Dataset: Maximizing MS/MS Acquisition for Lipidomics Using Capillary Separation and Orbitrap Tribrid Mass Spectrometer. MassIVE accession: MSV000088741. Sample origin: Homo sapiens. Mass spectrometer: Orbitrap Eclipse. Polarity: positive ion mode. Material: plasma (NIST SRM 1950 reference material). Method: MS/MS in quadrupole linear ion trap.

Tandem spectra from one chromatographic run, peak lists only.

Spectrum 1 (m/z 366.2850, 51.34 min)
366.289=39 | 349.313=23 | 324.105=13 | 322.872=17 | 302.021=10 | 226.176=10 | 193.948=11 | 174.922=11 | 156.981=31 | 147.085=9 | 135.072=11 | 117.132=18 | 114.917=13 | 102.053=12 | 100.948=45 | 100.019=14 | 97.084=12 | 88.991=13 | 81.082=10 | 69.102=13 | 58.932=57 | 56.950=100

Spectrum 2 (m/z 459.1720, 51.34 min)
383.393=30 | 356.039=10 | 354.791=11 | 299.981=65 | 299.049=49 | 296.253=19 | 295.030=12 | 282.001=17 | 240.084=76 | 239.016=75 | 226.941=14 | 225.994=64 | 225.000=82 | 222.111=30 | 221.149=38 | 167.979=38 | 166.968=67 | 159.143=23 | 149.972=24 | 148.951=100 | 73.974=15 | 72.980=15

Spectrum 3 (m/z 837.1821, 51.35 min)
721.209=10 | 716.221=10 | 677.687=9 | 654.780=12 | 652.005=11 | 614.096=10 | 587.032=10 | 583.868=19 | 567.976=11 | 552.013=38 | 550.895=15 | 549.932=9 | 525.131=14 | 524.795=37 | 524.484=10 | 513.045=11 | 470.991=13 | 468.374=18 | 438.293=12 | 359.882=12 | 184.149=27 | 102.058=100

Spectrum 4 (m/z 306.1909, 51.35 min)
288.018=6 | 277.172=4 | 264.046=12 | 260.326=3 | 250.091=3 | 228.920=6 | 228.117=3 | 215.872=3 | 203.904=5 | 135.013=3 | 130.104=6 | 123.153=5 | 113.048=9 | 111.065=4 | 107.114=7 | 99.022=100 | 88.021=67 | 82.885=4 | 72.971=16 | 71.035=3 | 68.931=5 | 56.916=6

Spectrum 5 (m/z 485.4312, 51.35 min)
415.776=6 | 402.043=7 | 385.107=9 | 384.768=7 | 373.901=30 | 367.254=5 | 358.165=6 | 357.685=32 | 285.202=9 | 284.023=6 | 270.159=7 | 214.097=6 | 202.076=28 | 200.933=5 | 133.025=7 | 102.928=6 | 102.084=81 | 90.098=8 | 85.975=6 | 84.048=7 | 58.961=100 | 56.969=20

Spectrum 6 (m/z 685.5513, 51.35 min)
616.527=4 | 570.615=100 | 490.083=4 | 477.734=4 | 433.144=3 | 430.236=8 | 429.113=5 | 420.017=4 | 384.820=3 | 359.950=4 | 358.970=8 | 356.276=5 | 355.044=7 | 341.670=3 | 228.041=5 | 225.208=7 | 224.834=4 | 220.968=4 | 149.090=8 | 91.040=4 | 72.962=4

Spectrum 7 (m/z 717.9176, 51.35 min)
607.935=52 | 594.101=23 | 580.822=47 | 565.953=42 | 544.954=21 | 537.851=22 | 535.967=18 | 523.926=100 | 513.096=58 | 511.890=28 | 507.946=18 | 495.885=56 | 484.734=23 | 470.869=28 | 428.762=86 | 427.898=31 | 426.679=20 | 386.753=40 | 385.805=22 | 358.727=28 | 356.890=32 | 184.170=39

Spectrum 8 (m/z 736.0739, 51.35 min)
698.544=20 | 658.025=20 | 649.153=23 | 583.855=24 | 580.726=16 | 552.313=33 | 551.944=100 | 544.300=16 | 538.887=23 | 524.986=39 | 512.043=30 | 510.250=19 | 509.912=62 | 483.822=16 | 467.923=80 | 466.781=16 | 440.699=41 | 425.769=35 | 410.854=17 | 383.982=35 | 88.088=61 | 74.016=73

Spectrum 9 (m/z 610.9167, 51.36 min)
510.848=35 | 468.910=20 | 441.509=10 | 426.781=32 | 426.434=11 | 420.135=13 | 418.993=14 | 414.820=14 | 397.898=10 | 385.039=12 | 371.419=10 | 356.069=100 | 355.199=96 | 313.328=10 | 300.095=11 | 298.949=19 | 285.992=20 | 239.095=25 | 221.105=12 | 149.046=13 | 91.070=10 | 73.025=10

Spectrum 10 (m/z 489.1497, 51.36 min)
471.497=20 | 419.023=44 | 418.665=25 | 411.044=71 | 392.939=23 | 377.291=10 | 361.667=12 | 345.120=12 | 321.366=9 | 273.239=11 | 264.865=9 | 238.842=14 | 202.098=11 | 166.991=12 | 161.024=9 | 149.027=11 | 122.981=100 | 105.102=84 | 102.092=28 | 91.074=11 | 88.040=23 | 74.058=30

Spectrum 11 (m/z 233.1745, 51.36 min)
215.176=26 | 204.985=33 | 186.946=29 | 178.017=37 | 177.047=53 | 175.104=23 | 162.875=21 | 158.967=29 | 148.833=22 | 135.060=32 | 131.011=20 | 122.924=20 | 121.091=34 | 108.999=21 | 107.117=40 | 105.128=16 | 95.058=38 | 93.091=18 | 81.029=15 | 69.001=32 | 59.000=42 | 56.968=100

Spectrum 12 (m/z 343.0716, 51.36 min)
343.068=48 | 327.185=24 | 282.941=11 | 280.210=8 | 256.745=23 | 254.975=30 | 210.910=18 | 173.048=9 | 166.213=10 | 163.024=100 | 107.002=10 | 105.079=65 | 102.034=67 | 101.125=11 | 92.996=21 | 90.992=70 | 83.078=14 | 74.963=20 | 74.084=17 | 73.025=60 | 68.996=17 | 56.945=24

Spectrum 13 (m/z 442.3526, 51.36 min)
425.303=7 | 407.275=5 | 400.717=4 | 373.091=4 | 372.703=4 | 357.428=3 | 354.153=4 | 353.174=6 | 352.859=5 | 352.021=4 | 335.102=7 | 229.111=6 | 153.104=4 | 117.049=9 | 102.110=25 | 99.887=13 | 99.049=37 | 88.056=100 | 71.045=4 | 66.948=3 | 58.977=33 | 56.941=5

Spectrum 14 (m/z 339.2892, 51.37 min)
322.330=65 | 304.064=23 | 283.156=24 | 136.095=28 | 135.096=31 | 121.114=37 | 111.134=50 | 110.112=21 | 109.004=21 | 107.132=22 | 100.005=25 | 98.135=40 | 97.041=94 | 95.048=39 | 85.114=37 | 84.022=24 | 83.109=100 | 81.087=49 | 70.999=46 | 69.059=80 | 56.921=82 | 54.980=36

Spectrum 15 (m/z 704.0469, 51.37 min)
676.211=16 | 674.166=21 | 652.253=46 | 621.068=14 | 601.898=19 | 552.947=100 | 546.061=24 | 525.971=31 | 515.865=21 | 510.785=58 | 509.271=19 | 484.745=25 | 483.831=24 | 470.320=14 | 453.992=16 | 452.848=17 | 442.499=21 | 380.398=18 | 360.007=23 | 297.138=15 | 185.072=20 | 184.026=58

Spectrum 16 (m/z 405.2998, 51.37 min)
316.065=39 | 302.265=35 | 297.943=77 | 295.979=67 | 285.085=33 | 242.017=30 | 240.939=39 | 238.891=60 | 230.118=33 | 229.070=40 | 227.949=85 | 227.071=76 | 225.904=86 | 223.096=58 | 222.123=46 | 221.184=41 | 168.979=41 | 150.941=35 | 148.977=100 | 95.109=31 | 71.078=52 | 56.949=97

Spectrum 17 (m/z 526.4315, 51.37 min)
509.283=7 | 490.803=6 | 447.924=8 | 423.287=7 | 401.002=12 | 400.683=7 | 394.675=9 | 385.828=6 | 375.740=34 | 362.093=9 | 327.393=38 | 313.225=8 | 257.155=14 | 135.170=8 | 133.061=73 | 123.140=10 | 102.136=41 | 100.140=100 | 89.005=54 | 88.012=22 | 84.060=12 | 56.968=17

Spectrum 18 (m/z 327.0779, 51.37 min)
310.229=4 | 243.840=4 | 239.115=98 | 233.984=4 | 229.211=3 | 226.836=5 | 224.985=37 | 221.092=100 | 102.129=8 | 99.021=19 | 97.047=3 | 94.983=4 | 90.975=6 | 88.109=4 | 85.011=4 | 72.997=11 | 71.056=4 | 57.010=9

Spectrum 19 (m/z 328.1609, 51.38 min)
252.196=3 | 239.031=100 | 227.066=5 | 225.087=34 | 221.061=68 | 102.135=5 | 98.941=9 | 91.074=6 | 72.990=7 | 56.954=3

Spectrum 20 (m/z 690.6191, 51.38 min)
592.383=6 | 580.983=6 | 570.454=5 | 549.090=9 | 468.452=5 | 370.035=6 | 369.400=100 | 287.182=10 | 259.206=7 | 243.148=7 | 217.094=5 | 193.120=6 | 184.002=8 | 165.046=5 | 160.965=9 | 147.091=15 | 134.977=11 | 121.053=5 | 111.100=6 | 106.949=5 | 102.097=4 | 97.084=7

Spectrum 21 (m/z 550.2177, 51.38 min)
510.993=26 | 468.791=61 | 426.830=97 | 384.968=100 | 372.123=7 | 358.169=4 | 356.734=50 | 356.169=4 | 301.183=4 | 300.160=4 | 297.123=6 | 296.171=6 | 241.224=5 | 240.904=8 | 239.987=11 | 239.017=11 | 225.043=10 | 224.009=8 | 223.102=9 | 222.070=9 | 221.020=7 | 148.958=6

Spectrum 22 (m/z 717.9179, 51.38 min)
609.315=19 | 545.963=24 | 528.986=45 | 525.904=26 | 524.998=26 | 524.683=44 | 513.906=37 | 511.955=22 | 496.780=54 | 494.888=22 | 487.074=25 | 485.885=33 | 480.866=29 | 444.991=18 | 442.842=29 | 429.850=29 | 428.684=20 | 425.872=20 | 388.095=25 | 384.761=46 | 184.015=100 | 88.119=35

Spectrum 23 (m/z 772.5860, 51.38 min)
506.718=3 | 369.098=11 | 299.061=17 | 295.068=11 | 281.131=4 | 239.056=25 | 225.142=16 | 221.059=10 | 185.140=3 | 184.050=100 | 148.953=9 | 125.058=4 | 102.086=4 | 86.033=3

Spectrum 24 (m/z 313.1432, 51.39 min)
227.255=19 | 226.103=88 | 225.034=24 | 203.165=90 | 185.116=29 | 159.064=12 | 150.982=27 | 149.961=22 | 149.032=63 | 139.115=100 | 120.995=48 | 111.040=16 | 97.103=33 | 95.084=14 | 93.129=27 | 92.042=53 | 91.038=79 | 82.061=19 | 81.044=46 | 71.029=26 | 69.039=16 | 56.952=16

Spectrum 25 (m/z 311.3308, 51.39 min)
239.036=100 | 227.017=7 | 225.009=38 | 221.049=72 | 91.029=22 | 72.990=16 | 68.992=5 | 56.942=8

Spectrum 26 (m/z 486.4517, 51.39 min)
476.038=10 | 445.067=8 | 442.976=8 | 403.038=12 | 402.715=16 | 399.147=13 | 398.182=8 | 395.275=8 | 374.901=22 | 374.402=19 | 358.923=16 | 357.440=9 | 306.743=9 | 206.986=7 | 203.052=10 | 201.841=11 | 165.985=9 | 144.991=10 | 102.124=100 | 67.041=10 | 59.938=100 | 58.990=27

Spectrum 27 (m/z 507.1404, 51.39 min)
471.987=8 | 465.898=11 | 427.731=10 | 423.994=29 | 418.989=9 | 412.186=30 | 381.844=73 | 381.469=49 | 376.322=10 | 368.060=19 | 353.892=36 | 315.832=13 | 309.059=8 | 197.884=7 | 184.117=10 | 124.105=20 | 123.048=100 | 102.072=8 | 89.000=13 | 88.037=37 | 85.014=7 | 74.056=11

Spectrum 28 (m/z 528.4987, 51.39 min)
513.478=7 | 512.169=4 | 502.954=5 | 414.761=4 | 394.325=4 | 393.463=4 | 384.759=4 | 369.095=7 | 358.034=3 | 356.120=5 | 189.041=4 | 185.044=5 | 184.062=25 | 144.168=4 | 127.006=6 | 104.105=17 | 103.140=30 | 102.093=100 | 88.005=15

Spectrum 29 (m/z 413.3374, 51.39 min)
385.165=29 | 366.988=55 | 358.030=56 | 357.439=32 | 301.014=39 | 273.302=22 | 267.316=24 | 171.077=33 | 149.151=23 | 146.952=46 | 132.928=19 | 129.030=90 | 114.936=25 | 111.064=81 | 101.041=38 | 96.925=29 | 87.080=24 | 84.952=22 | 73.994=35 | 71.098=100 | 59.029=49 | 57.064=59

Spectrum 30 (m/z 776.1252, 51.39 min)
761.247=26 | 718.900=31 | 582.045=51 | 580.965=13 | 567.818=15 | 550.094=10 | 539.994=13 | 528.782=9 | 525.692=23 | 522.783=11 | 514.003=39 | 512.844=23 | 511.738=14 | 508.082=10 | 485.747=12 | 471.938=12 | 470.247=19 | 465.788=13 | 444.744=28 | 356.673=14 | 102.084=55 | 88.085=100
